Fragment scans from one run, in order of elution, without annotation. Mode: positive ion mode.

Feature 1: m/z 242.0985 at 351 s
167.0021/64.2; 205.9701/50.8; 222.9976/100.0

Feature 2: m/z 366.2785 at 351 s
189.1286/100.0; 190.1292/12.1; 196.9380/3.8; 231.1817/3.6; 240.0538/3.3; 264.1108/3.7; 267.1749/99.5; 268.1783/16.0; 269.1867/3.1; 277.0408/3.9

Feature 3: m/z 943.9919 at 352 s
248.0653/18.5; 344.0853/19.6; 371.0613/15.8; 374.2063/15.6; 437.1978/31.6; 439.2192/16.2; 571.6498/23.5; 622.6683/20.0; 639.1079/22.2; 645.6009/19.0; 714.1997/17.1; 769.9902/19.2; 783.0440/17.7; 890.5209/17.5; 902.0112/28.4; 933.0562/17.1; 941.3199/18.1; 943.9952/100.0

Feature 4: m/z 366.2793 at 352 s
173.0288/3.5; 179.0834/3.8; 180.0892/3.3; 189.1258/41.6; 190.1347/10.7; 237.1606/3.5; 251.1593/3.2; 267.1720/100.0; 267.2522/4.0; 268.1771/25.6; 277.9563/4.4; 311.1927/3.9; 329.2284/3.0; 354.2199/3.4

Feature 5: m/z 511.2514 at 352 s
168.0846/4.6; 247.1321/4.7; 261.0988/3.4; 265.1417/3.6; 272.1342/3.4; 285.2489/3.2; 297.0883/4.8; 306.8631/3.7; 332.8871/3.4; 385.1100/3.4; 395.4798/6.8; 420.2427/4.5; 437.1114/3.2; 441.2002/4.1; 484.0901/3.4; 484.9510/3.5; 502.3755/5.6; 511.2526/100.0

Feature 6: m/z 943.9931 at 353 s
277.0336/13.4; 281.1060/17.5; 346.0337/13.8; 377.4637/17.7; 423.1989/19.7; 425.2039/13.1; 480.9843/31.6; 529.1955/18.2; 587.2646/14.6; 602.9819/17.5; 642.2667/17.2; 673.6783/13.6; 682.6331/16.5; 841.8887/14.1; 845.0441/13.6; 877.4994/16.0; 940.9810/14.1; 943.9892/100.0

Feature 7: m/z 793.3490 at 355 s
191.0929/14.4; 228.0549/19.2; 241.1070/100.0; 242.1200/31.6; 259.1153/78.8; 277.1173/14.0; 327.1428/26.2; 338.1130/12.4; 345.1526/48.4; 373.2922/14.3; 452.3604/12.6; 470.2343/16.7; 507.1284/12.6; 541.0122/14.9; 575.6923/14.9; 588.9964/13.3; 753.4898/16.6; 790.3869/12.4

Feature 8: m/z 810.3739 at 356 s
241.1051/99.6; 242.1124/16.7; 259.1188/100.0; 345.1526/69.1; 347.1601/17.5; 371.2193/17.7; 438.1884/18.1; 453.1722/25.5; 471.1942/38.8; 538.4946/19.7; 585.7526/22.3; 613.7691/18.1; 625.2495/17.7; 634.5516/18.5; 696.2507/17.3; 730.2891/15.9; 765.9332/16.1; 788.2581/20.5

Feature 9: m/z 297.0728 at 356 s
184.8325/6.5; 185.1293/5.5; 198.9737/4.9; 209.1335/13.5; 211.1458/9.6; 211.1997/5.5; 214.9934/41.4; 215.0968/6.9; 215.9773/34.9; 217.9672/4.6; 220.0028/7.0; 227.1290/8.0; 241.0783/8.6; 242.0866/6.2; 259.0934/5.5; 268.2620/100.0; 273.0830/5.9; 282.2836/6.0

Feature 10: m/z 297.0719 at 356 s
175.1122/7.0; 197.1381/5.5; 197.9741/6.1; 211.1543/6.6; 211.2035/4.1; 214.9992/7.7; 215.9738/11.2; 216.0050/6.3; 216.9793/6.0; 225.8666/4.0; 226.9367/5.0; 234.9407/5.2; 238.9549/5.4; 254.1929/3.8; 268.2647/100.0; 269.2744/5.0; 275.2536/4.8; 282.2792/16.6

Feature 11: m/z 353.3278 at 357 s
182.0929/10.4; 189.1264/14.8; 206.1129/12.8; 222.0461/9.3; 225.0929/11.8; 242.1915/10.2; 252.9225/14.8; 255.1160/9.7; 264.0062/10.4; 270.2948/13.5; 273.2150/19.5; 277.2595/12.5; 293.3029/22.7; 294.2784/100.0; 311.3008/31.3; 326.0316/11.8; 336.2982/22.7; 337.3026/10.0

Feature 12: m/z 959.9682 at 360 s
197.0598/11.5; 260.0807/16.7; 263.0662/13.4; 300.1566/11.6; 484.2184/11.1; 507.9918/12.1; 551.0972/13.6; 552.5609/12.6; 606.6079/13.7; 636.4157/12.6; 646.9747/12.9; 651.2438/18.8; 666.0396/13.6; 671.2623/13.3; 757.5629/15.9; 783.9936/11.5; 826.3636/11.8; 957.9974/100.0

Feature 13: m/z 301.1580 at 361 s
181.0703/13.0; 190.0785/17.0; 192.1033/11.8; 196.0835/12.6; 197.1298/18.0; 203.0817/10.5; 223.1142/100.0; 224.0811/14.3; 238.0576/12.1; 242.1681/11.6; 257.1875/13.6; 268.2628/46.3; 268.2944/10.0; 269.2676/22.1; 273.0832/12.0; 299.1807/10.8; 299.2137/9.6; 301.1560/70.4

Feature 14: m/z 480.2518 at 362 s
180.1086/6.4; 197.0513/5.1; 213.0687/4.8; 237.1286/100.0; 238.1283/22.3; 253.1410/5.8; 279.0638/5.2; 288.9628/5.7; 299.0674/4.8; 300.1433/5.3; 303.1799/5.8; 305.1496/5.6; 307.1643/7.8; 315.1736/50.9; 316.2024/6.6; 338.0414/4.7; 422.2488/5.6; 477.3037/11.6

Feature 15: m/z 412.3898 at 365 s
200.1006/13.7; 234.0959/9.7; 237.1295/41.2; 238.1316/13.0; 238.9364/11.8; 250.1003/9.9; 263.1505/9.8; 273.2189/10.4; 277.1578/12.1; 281.1961/10.6; 282.2776/100.0; 283.2825/21.4; 296.2971/26.5; 301.8348/12.2; 303.0152/9.9; 315.1761/31.8; 333.0374/15.2; 412.3958/52.4

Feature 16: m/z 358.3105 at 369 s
203.1442/18.0; 217.1553/5.8; 230.1689/3.7; 244.1856/3.5; 259.2063/100.0; 260.2112/32.4

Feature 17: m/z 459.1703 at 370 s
201.0594/27.6; 229.0428/25.8; 230.0401/15.6; 235.0753/54.5; 244.0761/43.6; 247.0481/25.2; 265.0600/25.8; 278.0945/52.1; 297.0645/21.3; 298.0657/17.1; 315.0734/100.0; 316.0740/23.8; 321.1121/14.8; 333.0864/60.9; 383.0991/32.3; 401.1141/58.2; 402.1176/19.1; 453.1727/18.7

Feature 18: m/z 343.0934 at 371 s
200.0363/4.1; 228.0304/3.2; 233.0186/4.5; 243.0065/3.3; 261.0146/100.0; 261.0683/6.8; 262.0193/16.1; 263.0118/10.6

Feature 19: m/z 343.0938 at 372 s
174.1227/4.7; 199.0507/4.5; 200.0425/4.3; 202.1078/4.1; 204.0599/4.9; 205.0058/4.6; 207.1114/7.3; 212.2189/4.2; 215.1471/4.6; 215.9977/6.0; 219.1212/4.4; 247.1991/4.4; 261.0159/100.0; 262.0187/14.3; 263.0115/4.2; 287.1157/4.4; 297.1091/4.3; 306.1837/4.2

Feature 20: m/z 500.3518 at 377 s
209.0959/13.0; 211.1136/28.1; 239.1039/13.4; 239.1431/14.5; 249.1261/21.5; 251.1429/25.2; 265.1255/19.9; 267.1354/72.3; 281.1909/32.9; 297.1914/17.3; 307.2044/26.8; 308.2101/14.1; 323.2003/46.1; 324.2022/16.6; 345.1828/65.3; 346.1831/23.6; 401.2480/100.0; 402.2538/22.8

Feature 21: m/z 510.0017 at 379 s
177.9814/85.7; 237.9642/64.3; 281.9867/64.3; 329.0905/67.5; 330.6974/54.5; 332.7925/63.6; 341.9849/82.5; 350.1554/67.5; 359.7021/59.7; 360.1858/53.2; 373.3701/70.8; 377.1160/59.1; 386.4755/90.3; 388.4700/65.6; 415.3238/52.6; 424.4731/100.0; 451.4571/52.6; 451.4816/52.6

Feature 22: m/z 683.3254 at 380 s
226.1577/2.9; 229.9002/1.3; 338.1349/1.3; 355.3443/1.8; 356.1326/1.3; 371.1559/1.3; 372.1620/1.3; 453.2173/1.8; 486.9376/1.3; 525.7341/1.3; 538.4002/1.4; 550.6879/1.3; 569.4849/1.5; 574.0037/1.6; 597.9534/2.6; 603.1494/1.4; 681.3875/1.5; 683.3227/100.0

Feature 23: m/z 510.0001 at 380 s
176.0723/28.9; 208.0898/28.9; 222.0449/30.9; 296.1760/28.0; 319.1490/30.9; 326.9725/28.6; 339.6795/32.2; 345.0752/39.2; 354.7010/100.0; 375.1498/27.0; 396.0641/32.8; 433.1461/31.2; 433.9498/31.8; 434.9371/28.0; 480.4875/46.9; 498.4998/38.9; 507.2928/27.0; 507.3335/32.5

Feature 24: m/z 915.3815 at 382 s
297.0780/2.6; 346.1605/2.6; 357.1481/3.3; 387.1832/2.9; 405.1922/2.6; 472.1734/2.7; 483.0435/2.8; 539.2154/3.0; 553.2349/3.7; 557.2317/4.7; 633.1798/2.9; 725.2970/4.1; 811.3380/6.0; 812.3389/2.8; 829.3323/4.9; 832.8885/3.2; 893.4799/2.7; 915.3822/100.0

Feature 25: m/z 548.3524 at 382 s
187.1054/15.0; 209.0937/25.0; 211.1124/25.5; 249.1565/13.3; 251.1478/51.1; 265.1195/18.5; 265.1597/24.7; 293.1379/18.8; 329.1877/33.3; 330.1896/34.1; 371.2005/73.0; 372.2036/67.4; 373.1606/15.7; 430.2255/13.6; 449.2486/32.8; 450.2529/21.2; 545.3655/100.0; 546.3613/36.1

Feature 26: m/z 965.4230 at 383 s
173.0829/5.7; 191.0880/12.8; 241.1077/100.0; 242.1076/18.7; 259.1186/47.0; 277.1312/9.2; 284.1921/3.9; 327.1429/23.7; 328.1572/5.0; 329.1527/5.0; 345.1513/24.2; 346.1592/5.5; 349.2175/4.0; 363.1626/7.5; 368.3456/4.3; 413.1847/5.8; 431.1870/13.0; 753.7131/3.9

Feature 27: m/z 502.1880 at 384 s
201.0601/8.3; 229.0401/8.0; 235.0718/6.8; 244.0769/6.4; 247.0499/7.3; 251.1477/6.0; 267.1369/20.4; 278.0911/8.8; 297.0656/10.1; 315.0759/22.9; 316.0795/5.0; 321.1106/7.3; 333.0871/10.1; 401.1099/19.8; 401.2468/100.0; 402.2489/37.2; 469.1400/8.2; 487.1447/8.6

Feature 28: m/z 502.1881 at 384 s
192.0495/8.3; 201.0602/20.8; 210.0640/13.0; 235.1174/7.9; 247.0488/9.9; 267.1374/12.1; 278.0925/17.0; 315.0771/23.2; 321.1084/22.9; 383.1053/7.9; 401.1044/19.3; 401.2445/100.0; 402.2503/29.3; 403.2567/8.6; 453.1782/12.5; 469.1370/8.5; 470.1326/8.0; 471.1778/8.8

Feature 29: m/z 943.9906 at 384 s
315.1245/14.3; 340.6947/17.8; 350.0963/17.6; 367.2649/17.0; 383.0616/11.8; 441.2674/12.6; 518.3294/12.6; 538.0492/14.3; 558.7274/12.0; 596.2701/17.8; 597.1344/13.4; 632.0052/18.6; 682.6367/13.5; 726.8446/11.6; 726.9448/14.1; 730.4808/11.8; 791.2162/12.4; 943.9926/100.0

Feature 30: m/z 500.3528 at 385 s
201.0602/7.4; 205.0368/7.2; 206.0959/7.3; 239.2316/7.6; 247.0564/13.9; 251.1407/11.9; 267.1355/39.7; 269.1476/8.6; 282.1832/7.7; 300.1858/7.3; 315.0738/26.7; 333.0888/16.4; 367.1379/9.3; 401.2493/100.0; 402.2494/23.1; 403.2744/8.3; 469.1848/7.2; 487.1565/9.2

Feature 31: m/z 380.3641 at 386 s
219.1217/8.8; 265.1796/7.1; 274.2216/4.2; 296.2968/12.2; 297.2912/8.3; 314.2058/4.0; 320.1281/4.0; 322.3098/14.0; 339.2151/5.9; 341.2047/5.8; 357.2291/4.7; 363.3604/9.1; 365.1974/5.0; 367.2933/4.7; 376.8869/7.1; 377.3305/4.2; 378.3461/5.5; 380.3647/100.0

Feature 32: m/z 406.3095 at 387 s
187.1725/4.7; 210.0939/3.3; 216.1543/4.6; 229.1642/16.0; 248.0180/3.3; 251.1417/12.3; 252.1418/3.7; 307.2086/100.0; 308.2080/13.5; 309.1591/4.4; 321.0698/5.1; 322.0990/4.3; 353.2055/3.3; 363.3072/3.2; 404.2603/3.0

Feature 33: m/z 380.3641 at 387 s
219.1138/2.9; 224.2001/3.5; 239.2066/2.7; 242.1578/4.8; 265.1151/5.1; 266.9089/2.8; 296.1609/5.1; 296.2939/4.5; 320.2849/3.9; 321.3232/6.6; 322.3115/30.2; 323.3110/6.7; 339.3336/4.8; 346.1029/2.6; 364.3369/8.4; 365.1154/3.4; 378.1086/2.8; 380.3635/100.0

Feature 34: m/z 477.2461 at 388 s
190.1621/3.6; 245.1101/3.0; 250.2075/3.8; 261.0702/3.7; 261.1326/4.1; 277.0957/3.7; 331.1706/3.3; 360.1754/3.7; 397.1815/28.0; 397.4739/5.7; 398.1859/8.2; 415.2118/3.5; 420.9063/3.9; 433.2230/3.7; 441.2541/3.1; 467.1966/3.4; 475.3690/3.1; 477.2467/100.0

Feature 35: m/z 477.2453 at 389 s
195.0044/2.6; 199.1320/2.6; 205.1565/3.4; 227.0847/2.5; 240.0055/3.0; 266.1250/2.6; 314.2852/2.7; 321.1776/3.5; 337.2749/2.8; 344.1027/3.2; 350.1831/3.1; 397.1810/36.2; 398.1827/8.9; 417.1545/2.9; 433.2256/3.4; 448.4083/4.0; 461.3560/4.5; 477.2460/100.0

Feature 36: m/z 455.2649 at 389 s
191.1456/15.9; 199.1120/19.0; 205.0829/26.8; 211.1298/18.7; 219.0422/21.8; 282.2737/58.9; 286.2354/16.1; 294.2881/14.5; 313.2763/100.0; 314.2793/38.9; 346.3087/19.4; 353.1596/19.6; 353.2450/56.5; 354.2441/22.4; 358.2087/15.7; 392.3282/18.7; 419.2893/14.3; 443.1302/14.5

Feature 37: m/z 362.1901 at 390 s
178.1160/5.6; 179.0275/5.3; 191.0786/5.3; 221.9912/6.7; 222.0946/5.2; 244.1157/17.7; 245.1191/10.8; 245.1515/5.5; 246.1243/6.0; 261.1870/5.3; 266.2164/8.3; 271.1339/10.0; 272.1443/6.2; 292.9966/5.1; 295.2265/7.0; 314.0978/4.6; 359.2645/6.6; 362.1880/100.0

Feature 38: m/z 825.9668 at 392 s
200.0856/9.6; 230.1153/6.9; 234.1621/7.4; 269.1559/7.8; 347.1205/7.0; 401.1358/7.2; 413.2728/8.9; 453.2498/7.2; 475.7206/7.3; 506.0852/7.5; 520.8948/8.7; 553.1484/9.2; 579.1006/8.8; 801.3956/8.6; 822.0173/15.0; 822.0905/9.9; 822.5096/9.1; 825.9708/100.0

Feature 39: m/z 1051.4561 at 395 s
241.1055/100.0; 242.1114/9.4; 259.1159/33.3; 260.1182/10.1; 277.1238/5.3; 327.1414/46.5; 328.1460/8.5; 345.1525/47.5; 346.1529/5.2; 363.1663/6.1; 413.1755/11.5; 431.1904/14.7; 432.1942/5.3; 449.2062/4.7; 517.2202/6.4

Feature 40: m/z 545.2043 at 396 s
235.0733/30.9; 278.0895/74.1; 287.0982/31.4; 288.0927/21.4; 297.0644/27.2; 315.0744/77.5; 321.1111/66.7; 333.0854/23.4; 367.1350/46.2; 383.0975/34.9; 401.1077/100.0; 402.1145/28.3; 407.1523/31.3; 453.1665/23.8; 469.1382/62.6; 471.1787/31.1; 487.1441/24.7; 539.2117/26.1

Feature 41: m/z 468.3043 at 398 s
174.1001/15.9; 220.1138/9.4; 227.1401/22.8; 235.2409/8.2; 271.2615/22.9; 277.1159/8.9; 285.0597/10.0; 289.0811/8.2; 291.1565/14.4; 296.2953/19.3; 327.2880/100.0; 328.2885/25.4; 343.1353/8.8; 350.3365/8.4; 357.1842/8.0; 384.2873/10.7; 449.1859/9.8; 461.1919/9.5

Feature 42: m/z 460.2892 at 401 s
197.1163/5.4; 211.1460/7.6; 223.1009/6.2; 229.1405/9.1; 237.1306/7.4; 247.1571/7.1; 249.1058/5.4; 252.2039/5.4; 292.9743/6.1; 315.2269/8.7; 339.1696/10.2; 357.1891/7.6; 381.1190/6.4; 404.3237/5.8; 419.1887/11.9; 443.2615/21.5; 457.2738/100.0; 458.2795/30.9

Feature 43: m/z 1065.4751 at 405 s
241.1061/100.0; 242.1116/23.5; 255.1238/43.4; 259.1167/33.6; 273.1324/17.8; 277.1261/13.1; 327.1393/44.0; 328.1481/14.5; 341.1594/10.0; 345.1563/29.6; 359.1764/19.6; 413.1837/14.4; 431.1952/17.7; 467.2439/16.4; 490.2919/11.3; 641.2095/13.4; 649.3488/10.5; 855.9750/10.7

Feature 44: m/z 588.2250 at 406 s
278.0929/54.0; 281.0995/38.8; 297.0633/50.4; 315.0749/84.4; 321.1073/89.9; 330.1168/59.4; 333.0878/36.1; 364.1261/97.7; 367.1390/65.1; 383.1038/42.5; 401.1124/100.0; 407.1437/37.9; 453.1720/41.5; 469.1366/84.0; 470.1395/39.4; 487.1446/71.4; 539.2148/72.8; 573.1824/56.0

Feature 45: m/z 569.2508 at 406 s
191.1187/10.9; 211.0390/12.9; 241.1090/100.0; 242.1515/12.1; 242.2957/18.7; 243.1253/11.6; 259.1168/98.8; 267.0853/13.1; 274.1233/11.6; 327.1556/11.0; 344.1687/11.9; 345.1545/17.8; 360.7003/15.8; 395.0272/11.5; 403.0576/12.5; 525.2641/13.9; 567.2979/29.8; 567.3684/12.2

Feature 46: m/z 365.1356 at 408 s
204.0804/7.3; 205.0593/14.3; 233.0869/10.2; 240.2780/8.9; 248.1501/7.2; 259.1364/8.7; 264.0905/7.5; 267.0921/9.9; 290.1709/7.3; 293.1200/9.1; 295.0866/8.9; 301.0526/11.7; 312.1938/9.7; 331.2133/10.4; 337.2156/9.2; 341.1691/8.6; 363.2239/8.3; 365.1351/100.0

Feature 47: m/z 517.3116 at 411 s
177.0480/4.0; 203.0697/5.3; 211.1331/100.0; 212.1376/14.4; 221.0826/8.6; 229.1425/45.8; 230.1473/7.3; 269.1226/4.7; 289.1256/4.3; 293.1748/4.5; 311.2310/4.0; 329.2332/5.6; 339.1759/5.5; 353.2475/4.0; 421.2638/5.5; 439.2697/10.6; 479.2486/4.6; 481.2477/4.2

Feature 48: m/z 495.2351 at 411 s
178.2029/11.5; 189.1279/10.3; 212.0738/10.6; 217.1342/10.4; 225.0941/15.4; 231.1753/12.6; 244.1151/12.6; 273.0645/10.3; 291.1137/14.8; 304.0672/10.4; 321.0828/13.1; 369.2682/11.7; 395.2959/100.0; 396.2989/20.3; 431.1234/13.2; 463.4220/13.6; 493.2139/12.6; 495.2420/38.8

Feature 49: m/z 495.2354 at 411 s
184.0085/8.5; 189.1275/12.6; 191.0319/11.5; 211.1303/10.1; 215.1007/10.0; 245.1325/9.5; 276.1653/12.3; 285.0656/14.6; 296.3176/10.6; 300.0753/9.2; 301.0672/12.3; 354.2480/9.6; 395.2932/100.0; 396.2961/71.5; 397.2986/15.7; 410.2287/9.3; 412.2975/8.8; 431.1139/8.4

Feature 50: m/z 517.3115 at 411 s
175.0773/9.4; 175.1095/8.5; 193.1187/10.1; 211.1321/100.0; 212.1310/11.2; 229.1449/26.2; 248.1521/5.1; 255.0833/6.3; 293.1743/11.3; 321.1730/6.3; 339.1787/12.3; 340.1812/10.0; 398.1781/6.8; 399.1662/5.1; 421.2589/6.0; 440.2722/6.2; 480.2531/5.2; 515.2197/7.6

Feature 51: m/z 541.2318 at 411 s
267.0905/4.6; 285.0522/1.5; 285.1024/17.0; 286.1062/3.1; 303.1117/6.5; 385.1846/4.7; 395.1355/2.2; 406.1909/1.7; 413.1451/6.3; 424.1129/1.8; 479.2091/1.5; 479.2704/2.6; 480.2616/6.6; 495.2258/34.0; 496.2276/8.1; 497.2473/3.6; 513.2401/2.2; 541.2308/100.0

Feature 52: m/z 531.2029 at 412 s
224.1270/3.4; 229.1475/5.4; 276.1439/3.3; 285.1011/21.7; 286.1013/10.7; 303.1168/6.3; 325.2354/4.9; 339.1879/3.6; 352.1501/3.4; 386.4719/3.5; 395.1317/5.1; 413.1476/38.7; 414.1573/4.1; 431.1655/4.1; 452.2196/4.6; 495.2240/100.0; 496.2238/16.4; 531.2021/87.2

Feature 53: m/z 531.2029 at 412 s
257.1351/5.4; 267.0910/8.0; 273.1378/4.5; 285.1006/25.2; 286.1101/6.6; 286.8988/4.7; 287.0710/5.0; 290.0979/5.9; 303.1089/14.0; 401.2448/15.0; 402.2507/4.4; 413.1463/32.3; 414.1584/13.8; 495.2281/96.3; 496.2266/29.7; 497.2342/12.0; 498.2260/6.7; 531.2037/100.0

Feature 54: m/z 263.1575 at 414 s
167.9933/5.9; 182.1100/5.7; 193.0543/5.7; 206.0837/6.6; 207.0929/71.7; 207.1289/5.3; 208.0971/9.4; 209.0938/9.2; 245.1308/7.4; 254.0150/5.2; 263.1550/100.0

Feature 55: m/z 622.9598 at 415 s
186.1196/3.5; 321.1811/21.1; 322.1906/4.5; 322.9743/100.0; 323.1917/4.7; 323.9743/27.7; 324.9736/16.7; 347.1615/3.2; 476.2440/3.7; 539.9966/3.9; 621.4409/6.3

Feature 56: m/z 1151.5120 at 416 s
241.1068/100.0; 255.1198/25.8; 256.1238/12.5; 259.1154/61.0; 273.1318/24.7; 327.1472/43.2; 328.1461/28.8; 341.1587/65.3; 345.1501/80.6; 346.1546/14.0; 363.1676/27.9; 413.1919/14.2; 414.1873/17.7; 431.1866/39.8; 517.2279/12.9; 585.2738/14.0; 603.2657/15.8; 846.4709/11.4

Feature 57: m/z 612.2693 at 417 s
200.0918/13.6; 211.1473/15.9; 237.0585/13.3; 241.1071/90.3; 242.1121/16.5; 250.1135/16.2; 259.1182/100.0; 260.1192/34.5; 271.0832/15.8; 334.2512/13.6; 335.1255/50.9; 345.1539/49.9; 363.1683/24.5; 431.1876/38.3; 460.2624/14.2; 539.1115/15.4; 567.2820/12.9; 610.3190/15.5

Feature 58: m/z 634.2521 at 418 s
235.0704/13.6; 281.1002/27.7; 282.1089/14.9; 315.0764/19.6; 321.1096/12.5; 335.1257/54.4; 367.1410/22.3; 401.1073/30.5; 453.1700/34.4; 469.1331/19.3; 471.1793/17.8; 487.1525/23.5; 539.2137/29.1; 548.2156/13.1; 557.2217/12.5; 582.2327/20.4; 625.2411/29.0; 634.2534/100.0

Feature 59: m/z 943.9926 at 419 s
250.8103/15.0; 270.1446/12.0; 342.4232/18.5; 406.1721/13.8; 465.7145/16.5; 560.0117/12.6; 612.7995/12.2; 615.2084/11.9; 618.9318/14.5; 621.3322/13.6; 678.0875/12.0; 682.6493/13.2; 717.2390/12.0; 781.1281/12.5; 825.4447/12.9; 845.3747/11.3; 911.9542/11.9; 943.9875/100.0

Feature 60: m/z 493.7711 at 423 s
214.0311/4.3; 219.1651/4.2; 231.1747/6.2; 235.0835/4.5; 235.1672/4.8; 301.1446/6.9; 322.1635/18.0; 337.2139/5.7; 350.9663/3.9; 354.6953/21.4; 355.1986/4.1; 355.7130/5.0; 379.1791/4.1; 393.2787/100.0; 394.2822/15.0; 395.2930/5.3; 423.2132/3.9; 429.2366/3.9

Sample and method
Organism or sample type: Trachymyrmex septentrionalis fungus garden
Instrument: maXis
Extract: dichloromethane/methanol
Material: fungus garden
Method: C18 reversed phase, ESI, maXis Q-TOF
Data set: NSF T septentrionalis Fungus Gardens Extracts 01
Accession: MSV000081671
